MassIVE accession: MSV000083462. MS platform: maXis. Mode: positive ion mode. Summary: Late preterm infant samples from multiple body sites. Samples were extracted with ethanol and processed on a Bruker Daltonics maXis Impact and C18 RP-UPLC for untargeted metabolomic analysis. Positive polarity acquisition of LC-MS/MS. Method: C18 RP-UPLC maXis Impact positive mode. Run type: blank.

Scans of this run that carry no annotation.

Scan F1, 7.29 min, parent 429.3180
moz: 429.317; ab: 100 / moz: 215.023; ab: 16 / moz: 149.061; ab: 15 / moz: 407.056; ab: 10 / moz: 285.068; ab: 9 / moz: 197.016; ab: 7 / moz: 105.036; ab: 5

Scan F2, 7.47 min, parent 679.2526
moz: 365.136; ab: 100 / moz: 337.105; ab: 45 / moz: 366.140; ab: 22 / moz: 338.110; ab: 10

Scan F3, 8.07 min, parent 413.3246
moz: 413.325; ab: 100 / moz: 105.033; ab: 10 / moz: 149.058; ab: 6

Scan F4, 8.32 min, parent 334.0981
moz: 149.060; ab: 100 / moz: 105.034; ab: 36 / moz: 150.064; ab: 11 / moz: 197.011; ab: 6

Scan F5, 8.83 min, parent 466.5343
moz: 466.536; ab: 100 / moz: 337.106; ab: 13

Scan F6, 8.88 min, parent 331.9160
moz: 149.060; ab: 100 / moz: 105.034; ab: 26 / moz: 150.061; ab: 13 / moz: 204.889; ab: 5

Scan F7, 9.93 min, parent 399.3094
moz: 399.306; ab: 100 / moz: 133.974; ab: 11 / moz: 115.964; ab: 8 / moz: 397.287; ab: 6

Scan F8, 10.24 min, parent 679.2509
moz: 365.135; ab: 100 / moz: 337.104; ab: 49 / moz: 366.140; ab: 22 / moz: 338.109; ab: 8 / moz: 367.146; ab: 5

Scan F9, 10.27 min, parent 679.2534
moz: 365.136; ab: 100 / moz: 337.104; ab: 44 / moz: 366.139; ab: 19 / moz: 338.110; ab: 10

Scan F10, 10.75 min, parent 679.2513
moz: 365.136; ab: 100 / moz: 337.104; ab: 53 / moz: 366.138; ab: 25 / moz: 338.108; ab: 10

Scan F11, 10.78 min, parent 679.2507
moz: 365.136; ab: 100 / moz: 337.104; ab: 47 / moz: 366.139; ab: 23 / moz: 338.106; ab: 9

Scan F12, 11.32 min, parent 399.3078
moz: 399.309; ab: 100 / moz: 352.678; ab: 16 / moz: 115.964; ab: 12 / moz: 264.100; ab: 8 / moz: 133.975; ab: 8 / moz: 397.292; ab: 7 / moz: 117.958; ab: 4 / moz: 344.673; ab: 3 / moz: 354.182; ab: 3 / moz: 353.160; ab: 3 / moz: 116.971; ab: 3 / moz: 353.681; ab: 3 / moz: 354.681; ab: 3

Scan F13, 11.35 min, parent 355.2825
moz: 355.281; ab: 100 / moz: 133.973; ab: 7 / moz: 115.964; ab: 6 / moz: 103.075; ab: 5

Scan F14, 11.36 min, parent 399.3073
moz: 399.308; ab: 100 / moz: 352.681; ab: 14 / moz: 115.964; ab: 7 / moz: 397.292; ab: 6 / moz: 133.974; ab: 5 / moz: 191.144; ab: 4 / moz: 353.178; ab: 4 / moz: 116.972; ab: 4

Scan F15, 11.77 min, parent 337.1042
moz: 337.105; ab: 100 / moz: 335.183; ab: 15

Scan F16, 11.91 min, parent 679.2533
moz: 365.136; ab: 100 / moz: 337.106; ab: 43 / moz: 366.140; ab: 22 / moz: 338.105; ab: 8

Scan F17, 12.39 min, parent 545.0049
moz: 399.074; ab: 100 / moz: 417.086; ab: 57 / moz: 149.059; ab: 29 / moz: 337.105; ab: 23 / moz: 389.093; ab: 18 / moz: 400.075; ab: 17 / moz: 215.022; ab: 17 / moz: 285.060; ab: 16 / moz: 267.054; ab: 12 / moz: 197.012; ab: 12 / moz: 371.079; ab: 11 / moz: 418.090; ab: 11 / moz: 179.001; ab: 9 / moz: 401.083; ab: 6

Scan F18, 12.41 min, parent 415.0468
moz: 149.059; ab: 100 / moz: 105.034; ab: 33 / moz: 239.000; ab: 23 / moz: 283.026; ab: 21 / moz: 212.983; ab: 14 / moz: 150.984; ab: 11 / moz: 195.009; ab: 10 / moz: 150.063; ab: 5 / moz: 220.990; ab: 5 / moz: 265.017; ab: 4
